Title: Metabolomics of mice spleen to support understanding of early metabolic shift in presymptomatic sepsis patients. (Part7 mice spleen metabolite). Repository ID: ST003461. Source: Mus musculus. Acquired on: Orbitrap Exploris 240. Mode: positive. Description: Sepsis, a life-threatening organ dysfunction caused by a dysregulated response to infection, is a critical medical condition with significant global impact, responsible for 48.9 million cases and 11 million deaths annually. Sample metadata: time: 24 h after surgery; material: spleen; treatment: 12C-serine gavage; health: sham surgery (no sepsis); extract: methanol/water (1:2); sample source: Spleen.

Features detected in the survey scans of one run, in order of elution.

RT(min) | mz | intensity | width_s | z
6.84 | 188.128 | 7.6e5 | 3 | -
6.84 | 487.195 | 6.2e5 | 3 | -
6.84 | 338.205 | 6.0e5 | 2 | -
6.84 | 271.108 | 5.8e5 | 3 | -
6.84 | 611.336 | 5.7e5 | 3 | 3
6.84 | 350.207 | 5.3e5 | 3 | -
6.84 | 332.218 | 5.2e5 | 3 | -
6.84 | 611.856 | 4.5e5 | 4 | -
6.84 | 834.479 | 3.8e5 | 2 | -
6.84 | 453.259 | 3.7e5 | 3 | -
6.84 | 652.732 | 3.3e5 | 3 | -
6.84 | 780.822 | 3.2e5 | 3 | -
6.84 | 372.189 | 3.1e5 | 3 | -
6.84 | 152.107 | 3.0e5 | 3 | -
6.84 | 953.047 | 3.0e5 | 3 | 3
6.84 | 892.225 | 2.9e5 | 3 | -
6.85 | 905.510 | 2.0e6 | 3 | 2
6.85 | 210.110 | 1.9e6 | 3 | -
6.85 | 605.120 | 1.7e6 | 3 | -
6.85 | 761.643 | 1.2e6 | 3 | 2
6.85 | 605.320 | 1.1e6 | 3 | -
6.85 | 604.919 | 1.0e6 | 3 | -
6.85 | 761.392 | 8.4e5 | 3 | 2
6.85 | 639.327 | 6.8e5 | 3 | 2
6.85 | 317.126 | 6.6e5 | 3 | -
6.85 | 769.373 | 6.3e5 | 3 | -
6.85 | 769.624 | 6.1e5 | 3 | 2
6.85 | 605.521 | 6.0e5 | 3 | -
6.85 | 84.045 | 5.5e5 | 3 | -
6.85 | 120.081 | 5.0e5 | 3 | -
6.85 | 379.095 | 4.8e5 | 3 | -
6.85 | 83.989 | 4.8e5 | 3 | -
6.85 | 503.968 | 4.8e5 | 3 | 3
6.85 | 621.982 | 4.6e5 | 3 | -
6.85 | 892.081 | 4.3e5 | 3 | -
6.85 | 453.509 | 3.7e5 | 3 | -
6.85 | 780.696 | 3.5e5 | 4 | -
6.85 | 831.700 | 3.3e5 | 3 | -
6.86 | 709.623 | 2.4e6 | 3 | -
6.86 | 675.328 | 1.9e6 | 3 | 2
6.86 | 709.372 | 1.5e6 | 2 | 2
6.86 | 290.150 | 1.3e6 | 3 | -
6.86 | 500.356 | 1.1e6 | 3 | -
6.86 | 710.124 | 1.0e6 | 3 | -
6.86 | 744.026 | 8.4e5 | 2 | -
6.86 | 945.829 | 7.2e5 | 3 | -
6.86 | 692.862 | 7.1e5 | 3 | -
6.86 | 302.207 | 5.7e5 | 3 | -
6.86 | 476.253 | 5.0e5 | 3 | -
6.86 | 946.162 | 4.7e5 | 2 | -
6.86 | 692.612 | 4.0e5 | 3 | 2
6.86 | 707.422 | 3.7e5 | 3 | -
6.86 | 923.479 | 3.5e5 | 2 | -
6.86 | 450.295 | 3.2e5 | 4 | -
6.87 | 342.239 | 1.7e6 | 3 | 1
6.87 | 487.259 | 9.4e5 | 3 | 2
6.87 | 787.254 | 7.7e5 | 3 | -
6.87 | 874.226 | 7.4e5 | 3 | 2
6.87 | 874.477 | 6.5e5 | 3 | -
6.87 | 623.318 | 6.2e5 | 3 | 3
6.87 | 744.227 | 6.2e5 | 3 | -
6.87 | 699.783 | 6.1e5 | 3 | -
6.87 | 600.349 | 5.8e5 | 3 | 3
6.87 | 684.062 | 5.4e5 | 3 | -
6.87 | 699.582 | 5.1e5 | 3 | -
6.87 | 359.229 | 5.1e5 | 6 | -
6.87 | 173.117 | 4.9e5 | 5 | -
6.87 | 699.983 | 4.8e5 | 3 | -
6.87 | 618.233 | 4.1e5 | 3 | -
6.87 | 787.458 | 3.6e5 | 3 | -
6.87 | 699.382 | 3.0e5 | 3 | -
6.88 | 172.133 | 1.9e6 | 4 | 1
6.88 | 619.127 | 1.2e6 | 3 | -
6.88 | 655.878 | 1.2e6 | 3 | 3
6.88 | 656.046 | 1.1e6 | 3 | -
6.88 | 226.141 | 1.1e6 | 4 | -
6.88 | 155.107 | 9.8e5 | 5 | -
6.88 | 652.412 | 8.6e5 | 3 | -
6.88 | 786.852 | 8.3e5 | 3 | -
6.88 | 787.053 | 6.6e5 | 3 | -
6.88 | 892.966 | 5.3e5 | 3 | -
6.88 | 656.380 | 5.2e5 | 3 | -
6.88 | 892.716 | 5.0e5 | 3 | 2
6.88 | 711.354 | 4.5e5 | 3 | 1
6.88 | 655.711 | 4.3e5 | 3 | -
6.88 | 619.929 | 4.1e5 | 3 | -
6.88 | 109.101 | 3.4e5 | 9 | -
6.89 | 316.166 | 2.4e6 | 3 | -
6.89 | 619.326 | 1.5e6 | 4 | -
6.89 | 619.528 | 1.3e6 | 3 | -
6.89 | 564.642 | 9.3e5 | 3 | 3
6.89 | 619.729 | 8.9e5 | 3 | -
6.89 | 846.460 | 6.9e5 | 3 | 2
6.89 | 364.223 | 5.7e5 | 3 | -
6.89 | 695.704 | 5.5e5 | 3 | -
6.89 | 779.152 | 3.3e5 | 5 | 2
6.89 | 821.464 | 3.3e5 | 3 | -
6.90 | 267.132 | 2.0e6 | 3 | -
6.90 | 547.266 | 1.8e6 | 3 | -
6.90 | 200.128 | 1.6e6 | 3 | -
6.90 | 274.137 | 8.4e5 | 3 | -
6.90 | 727.383 | 8.0e5 | 3 | -
6.90 | 676.335 | 6.4e5 | 5 | 2
6.90 | 389.218 | 5.8e5 | 3 | -
6.90 | 686.883 | 5.7e5 | 3 | 2
6.90 | 727.130 | 5.7e5 | 3 | 2
6.90 | 411.200 | 5.4e5 | 3 | -
6.90 | 140.107 | 4.0e5 | 3 | -
6.91 | 564.282 | 1.8e6 | 3 | 1
6.91 | 331.163 | 1.0e6 | 3 | -
6.91 | 472.788 | 5.4e5 | 3 | -
6.93 | 511.347 | 2.6e6 | 3 | -
6.93 | 283.142 | 1.5e6 | 3 | -
6.93 | 72.081 | 1.3e6 | 3 | -
6.93 | 687.056 | 8.7e5 | 3 | 3
6.93 | 548.326 | 5.8e5 | 3 | 3
6.93 | 185.165 | 5.2e5 | 7 | -
6.93 | 696.439 | 4.9e5 | 3 | -
6.93 | 599.356 | 4.7e5 | 3 | -
6.93 | 876.213 | 3.1e5 | 3 | -
6.94 | 866.036 | 3.1e6 | 3 | -
6.94 | 721.530 | 2.5e6 | 3 | -
6.94 | 865.233 | 2.3e6 | 3 | 1
6.94 | 848.229 | 2.2e6 | 3 | -
6.94 | 843.030 | 2.0e6 | 3 | -
6.94 | 825.022 | 1.9e6 | 3 | -
6.94 | 848.028 | 1.8e6 | 3 | -
6.94 | 825.222 | 1.7e6 | 3 | -
6.94 | 721.363 | 1.7e6 | 3 | 3
6.94 | 731.724 | 1.6e6 | 3 | 3
6.94 | 848.428 | 1.5e6 | 3 | -
6.94 | 721.864 | 1.4e6 | 3 | -
6.94 | 825.424 | 1.1e6 | 4 | -
6.94 | 848.629 | 1.1e6 | 3 | -
6.94 | 721.196 | 1.0e6 | 3 | -
6.94 | 847.828 | 9.7e5 | 3 | -
6.94 | 825.625 | 7.8e5 | 3 | -
6.94 | 701.327 | 7.4e5 | 3 | -
6.94 | 824.822 | 7.2e5 | 3 | -
6.94 | 588.433 | 6.8e5 | 3 | -
6.94 | 706.858 | 6.7e5 | 3 | 3
6.94 | 707.025 | 6.4e5 | 3 | -
6.94 | 147.121 | 6.2e5 | 3 | -
6.94 | 348.195 | 6.2e5 | 3 | -
6.94 | 373.245 | 3.3e5 | 4 | -
6.95 | 766.925 | 1.8e6 | 3 | 2
6.95 | 613.942 | 1.7e6 | 3 | -
6.95 | 500.910 | 1.5e6 | 4 | 3
6.95 | 843.231 | 1.2e6 | 3 | -
6.95 | 276.180 | 1.2e6 | 3 | -
6.95 | 702.192 | 1.2e6 | 3 | 3
6.95 | 842.232 | 1.2e6 | 3 | -
6.95 | 766.673 | 1.1e6 | 3 | 2
6.95 | 702.360 | 1.1e6 | 3 | -
6.95 | 679.345 | 9.9e5 | 3 | -
6.95 | 613.541 | 9.5e5 | 3 | -
6.95 | 614.343 | 7.3e5 | 3 | -
6.95 | 688.021 | 3.1e5 | 3 | -
6.96 | 607.722 | 3.1e6 | 3 | 1
6.96 | 608.324 | 2.9e6 | 3 | -
6.96 | 765.147 | 1.8e6 | 3 | 2
6.96 | 764.898 | 1.2e6 | 3 | 2
6.96 | 773.132 | 1.2e6 | 3 | -
6.96 | 84.407 | 1.2e6 | 2 | -
6.96 | 608.525 | 1.1e6 | 3 | -
6.96 | 772.881 | 9.2e5 | 2 | 2
6.96 | 628.125 | 8.5e5 | 3 | -
6.96 | 628.326 | 7.9e5 | 3 | -
6.96 | 379.249 | 6.5e5 | 3 | -
6.96 | 612.319 | 5.0e5 | 3 | -
6.96 | 227.175 | 4.6e5 | 3 | -
6.96 | 740.462 | 4.3e5 | 3 | -
6.96 | 511.619 | 4.1e5 | 3 | -
6.96 | 478.266 | 3.3e5 | 3 | -
6.96 | 811.225 | 3.1e5 | 3 | -
6.97 | 713.127 | 2.7e6 | 3 | 2
6.97 | 301.152 | 2.6e6 | 3 | 1
6.97 | 529.921 | 2.1e6 | 3 | 3
6.97 | 180.102 | 1.5e6 | 3 | -
6.97 | 570.703 | 6.6e5 | 3 | -
6.97 | 805.369 | 6.5e5 | 3 | 2
6.97 | 950.499 | 5.7e5 | 3 | -
6.97 | 570.904 | 5.4e5 | 3 | -
6.97 | 570.502 | 5.1e5 | 3 | -
6.97 | 571.104 | 4.2e5 | 3 | -
6.97 | 821.337 | 3.7e5 | 3 | 2
6.97 | 688.400 | 3.5e5 | 3 | -
6.97 | 88.265 | 3.5e5 | 3 | -
6.97 | 498.804 | 2.9e5 | 4 | -
6.98 | 247.111 | 3.1e6 | 3 | -
6.98 | 712.876 | 1.9e6 | 3 | 2
6.98 | 437.274 | 1.5e6 | 3 | -
6.98 | 682.336 | 9.4e5 | 2 | 2
6.98 | 401.262 | 8.8e5 | 3 | -
6.98 | 950.836 | 4.0e5 | 3 | -
6.99 | 777.411 | 2.1e6 | 3 | -
6.99 | 500.344 | 2.0e6 | 3 | -
6.99 | 763.422 | 1.8e6 | 3 | -
6.99 | 763.672 | 1.7e6 | 3 | -
6.99 | 777.160 | 1.3e6 | 3 | 2
6.99 | 679.119 | 1.3e6 | 3 | -
6.99 | 610.938 | 1.2e6 | 3 | -
6.99 | 763.170 | 9.8e5 | 3 | -
6.99 | 777.913 | 9.4e5 | 3 | -
6.99 | 611.339 | 8.1e5 | 3 | -
6.99 | 311.142 | 7.7e5 | 3 | -
6.99 | 611.139 | 7.5e5 | 3 | -
6.99 | 763.923 | 7.2e5 | 3 | -
6.99 | 622.131 | 6.8e5 | 6 | -
6.99 | 610.738 | 6.3e5 | 3 | -
6.99 | 622.331 | 5.7e5 | 5 | -
6.99 | 621.930 | 4.8e5 | 5 | -
6.99 | 231.170 | 3.8e5 | 3 | -
6.99 | 436.210 | 3.2e5 | 3 | -
7.00 | 709.483 | 2.7e6 | 3 | 1
7.00 | 802.415 | 1.8e6 | 3 | 2
7.00 | 320.207 | 1.2e6 | 3 | -
7.00 | 736.396 | 1.1e6 | 3 | 3
7.00 | 642.533 | 1.0e6 | 3 | -
7.00 | 382.210 | 1.0e6 | 3 | -
7.00 | 678.868 | 9.7e5 | 3 | 2
7.00 | 642.332 | 9.6e5 | 3 | -
7.00 | 642.734 | 6.3e5 | 3 | -
7.01 | 874.970 | 3.1e6 | 3 | 2
7.01 | 113.060 | 1.8e6 | 3 | -
7.01 | 352.166 | 8.0e5 | 3 | -
7.01 | 423.275 | 7.8e5 | 3 | -
7.01 | 81.930 | 6.5e5 | 3 | -
7.01 | 727.756 | 6.1e5 | 3 | 3
7.01 | 820.229 | 5.0e5 | 4 | -
7.01 | 299.110 | 4.8e5 | 3 | -
7.01 | 552.549 | 4.7e5 | 3 | -
7.01 | 757.870 | 4.1e5 | 3 | 2
7.01 | 88.076 | 3.9e5 | 65 | -
7.01 | 324.189 | 3.1e5 | 4 | -
7.03 | 462.568 | 3.1e6 | 4 | 3
7.03 | 318.181 | 1.5e6 | 3 | -
7.03 | 747.620 | 1.4e6 | 3 | -
7.03 | 801.385 | 1.2e6 | 3 | 2
7.03 | 704.338 | 9.7e5 | 3 | 2
7.03 | 819.623 | 9.2e5 | 3 | -
7.03 | 819.422 | 9.1e5 | 3 | -
7.03 | 691.864 | 8.3e5 | 3 | 2
7.03 | 772.382 | 7.6e5 | 3 | -
7.03 | 692.115 | 7.1e5 | 3 | -
7.03 | 783.469 | 6.7e5 | 3 | 3
7.03 | 820.025 | 6.5e5 | 2 | -
7.03 | 227.212 | 5.9e5 | 3 | -
7.03 | 77.039 | 4.5e5 | 3 | -
7.03 | 733.817 | 3.3e5 | 3 | -
7.03 | 77.095 | 3.0e5 | 3 | -
7.04 | 747.420 | 2.5e6 | 3 | -
7.04 | 659.150 | 2.3e6 | 3 | 1
7.04 | 659.751 | 2.2e6 | 3 | -
7.04 | 747.220 | 2.1e6 | 3 | -
7.04 | 778.432 | 1.9e6 | 2 | 3
7.04 | 81.875 | 1.6e6 | 3 | -
7.04 | 733.213 | 1.6e6 | 3 | -
7.04 | 763.823 | 1.5e6 | 4 | 2
7.04 | 829.431 | 1.4e6 | 3 | -
7.04 | 733.012 | 1.3e6 | 3 | -
7.04 | 659.952 | 1.3e6 | 3 | -
7.04 | 733.414 | 1.1e6 | 3 | -
7.04 | 747.019 | 9.5e5 | 3 | 1
7.04 | 819.976 | 9.1e5 | 3 | 2
7.04 | 378.239 | 9.0e5 | 3 | -
7.04 | 549.794 | 8.5e5 | 3 | -
7.04 | 829.181 | 8.5e5 | 3 | 2
7.04 | 933.770 | 7.6e5 | 3 | 2
7.04 | 768.087 | 7.3e5 | 3 | 3
7.04 | 747.819 | 7.3e5 | 3 | -
7.04 | 346.234 | 7.1e5 | 4 | -
7.04 | 549.627 | 7.1e5 | 3 | -
7.04 | 837.416 | 7.0e5 | 3 | 2
7.04 | 774.813 | 6.7e5 | 3 | 2
7.04 | 922.481 | 6.0e5 | 3 | -
7.04 | 758.844 | 6.0e5 | 3 | 2
7.04 | 81.986 | 5.7e5 | 3 | -
7.04 | 733.615 | 5.1e5 | 3 | -
7.04 | 763.321 | 4.7e5 | 3 | -
7.04 | 81.873 | 3.3e5 | 3 | -
7.04 | 707.322 | 3.0e5 | 3 | -
7.04 | 663.747 | 2.9e5 | 3 | -
7.05 | 479.229 | 1.2e6 | 4 | 1
7.05 | 276.126 | 8.6e5 | 3 | -
7.05 | 445.288 | 8.6e5 | 3 | -
7.05 | 893.069 | 6.6e5 | 3 | -
7.05 | 778.161 | 5.9e5 | 5 | -
7.05 | 670.136 | 4.7e5 | 3 | -
7.05 | 299.140 | 4.4e5 | 3 | -
7.05 | 376.225 | 4.2e5 | 3 | -
7.05 | 777.954 | 3.8e5 | 3 | -
7.06 | 803.761 | 1.2e6 | 3 | -
7.06 | 803.661 | 1.1e6 | 3 | 2
7.06 | 803.861 | 9.0e5 | 4 | -
7.06 | 730.603 | 8.1e5 | 4 | -
7.06 | 730.693 | 7.8e5 | 5 | -
7.06 | 967.265 | 7.1e5 | 3 | 2
7.06 | 731.057 | 6.5e5 | 3 | 1
7.06 | 803.561 | 6.4e5 | 3 | 2
7.06 | 892.958 | 6.4e5 | 3 | -
7.06 | 741.700 | 6.2e5 | 3 | -
7.06 | 203.121 | 6.1e5 | 4 | -
7.06 | 892.844 | 5.5e5 | 3 | -
7.06 | 816.069 | 4.7e5 | 3 | -
7.06 | 808.762 | 3.8e5 | 3 | -
7.06 | 213.110 | 3.2e5 | 3 | -
7.06 | 774.219 | 3.2e5 | 4 | -
7.07 | 631.129 | 2.3e6 | 3 | -
7.07 | 631.330 | 1.8e6 | 3 | -
7.07 | 630.728 | 1.7e6 | 3 | -
7.07 | 730.785 | 1.2e6 | 3 | -
7.07 | 730.876 | 1.1e6 | 3 | -
7.07 | 467.301 | 1.1e6 | 3 | 2
7.07 | 730.966 | 1.0e6 | 3 | 1
7.07 | 631.530 | 7.0e5 | 3 | -
7.07 | 803.962 | 6.4e5 | 3 | -
7.07 | 793.905 | 4.6e5 | 3 | -
7.07 | 808.661 | 4.1e5 | 3 | -
7.07 | 735.329 | 4.0e5 | 5 | -
7.07 | 815.969 | 3.8e5 | 3 | -
7.07 | 731.150 | 3.6e5 | 5 | -
7.07 | 741.882 | 3.4e5 | 5 | -
7.07 | 793.650 | 3.4e5 | 7 | -
7.07 | 774.417 | 3.1e5 | 3 | -
7.07 | 735.687 | 3.1e5 | 4 | -
7.07 | 670.055 | 3.1e5 | 5 | -
7.08 | 630.929 | 2.8e6 | 3 | -
7.08 | 766.057 | 2.8e6 | 3 | -
7.08 | 765.890 | 2.2e6 | 3 | 3
7.08 | 919.067 | 2.1e6 | 3 | -
7.08 | 766.391 | 1.9e6 | 3 | -
7.08 | 919.267 | 1.8e6 | 3 | -
7.08 | 918.866 | 1.4e6 | 3 | -
7.08 | 919.468 | 1.3e6 | 3 | -
7.08 | 311.142 | 1.2e6 | 3 | -
7.08 | 765.723 | 9.0e5 | 3 | 1
7.08 | 751.552 | 8.9e5 | 3 | -
7.08 | 881.979 | 8.5e5 | 3 | 2
7.08 | 901.661 | 7.8e5 | 3 | -
7.08 | 919.668 | 7.0e5 | 3 | -
7.08 | 918.666 | 6.7e5 | 2 | -
7.08 | 751.385 | 6.6e5 | 3 | 3
7.08 | 901.460 | 6.3e5 | 3 | -
7.08 | 901.861 | 6.3e5 | 3 | -
7.08 | 902.061 | 5.9e5 | 3 | -
7.08 | 751.887 | 4.9e5 | 3 | -
7.08 | 595.649 | 4.1e5 | 3 | 3
7.08 | 805.064 | 3.6e5 | 3 | -
7.08 | 744.768 | 3.4e5 | 3 | -
7.09 | 443.323 | 2.5e6 | 3 | 1
7.09 | 769.152 | 2.5e6 | 3 | 1
7.09 | 845.966 | 2.2e6 | 3 | -
7.09 | 846.067 | 2.2e6 | 3 | -
7.09 | 769.243 | 2.1e6 | 3 | 1
7.09 | 769.334 | 2.0e6 | 4 | 1
7.09 | 846.167 | 2.0e6 | 3 | 1
7.09 | 845.867 | 1.9e6 | 3 | -
7.09 | 769.061 | 1.8e6 | 3 | -
7.09 | 769.425 | 1.6e6 | 3 | 1
7.09 | 845.766 | 1.3e6 | 4 | 2
7.09 | 705.307 | 1.2e6 | 3 | 1
7.09 | 489.315 | 8.8e5 | 3 | -
7.09 | 465.305 | 8.4e5 | 3 | -
7.09 | 705.140 | 7.9e5 | 3 | -
7.09 | 484.313 | 7.6e5 | 3 | -
7.09 | 846.367 | 7.5e5 | 5 | 1
7.09 | 847.469 | 7.0e5 | 3 | -
7.09 | 845.666 | 6.8e5 | 3 | -
7.09 | 770.700 | 6.8e5 | 3 | -
7.09 | 933.475 | 6.5e5 | 3 | -
7.09 | 939.851 | 6.4e5 | 3 | -
7.09 | 358.270 | 5.9e5 | 5 | -
7.09 | 506.295 | 4.8e5 | 3 | -
7.09 | 939.738 | 4.7e5 | 4 | 3
7.09 | 706.557 | 4.1e5 | 5 | -
7.09 | 770.968 | 3.3e5 | 3 | -
7.09 | 708.224 | 2.9e5 | 3 | -
7.10 | 281.184 | 1.6e6 | 4 | 1
7.10 | 768.970 | 1.4e6 | 3 | -
7.10 | 777.729 | 1.1e6 | 3 | 3
7.10 | 706.392 | 9.8e5 | 3 | -
7.10 | 770.517 | 9.5e5 | 3 | -
7.10 | 705.224 | 9.5e5 | 3 | 1
7.10 | 777.897 | 9.3e5 | 3 | 3
7.10 | 770.608 | 8.9e5 | 4 | -
7.10 | 600.280 | 8.6e5 | 3 | 1
7.10 | 933.274 | 8.6e5 | 4 | -
7.10 | 769.515 | 7.7e5 | 4 | -
7.10 | 578.298 | 7.3e5 | 3 | 1
7.10 | 705.057 | 7.2e5 | 3 | -
7.10 | 806.418 | 7.1e5 | 3 | -
7.10 | 806.167 | 6.9e5 | 3 | 2
7.10 | 847.268 | 6.1e5 | 3 | -
7.10 | 769.606 | 5.8e5 | 5 | -
7.10 | 768.880 | 5.4e5 | 2 | -
7.10 | 706.474 | 5.3e5 | 3 | -
7.10 | 846.465 | 5.2e5 | 3 | -
7.10 | 847.566 | 5.0e5 | 3 | -
7.10 | 285.131 | 4.9e5 | 3 | -
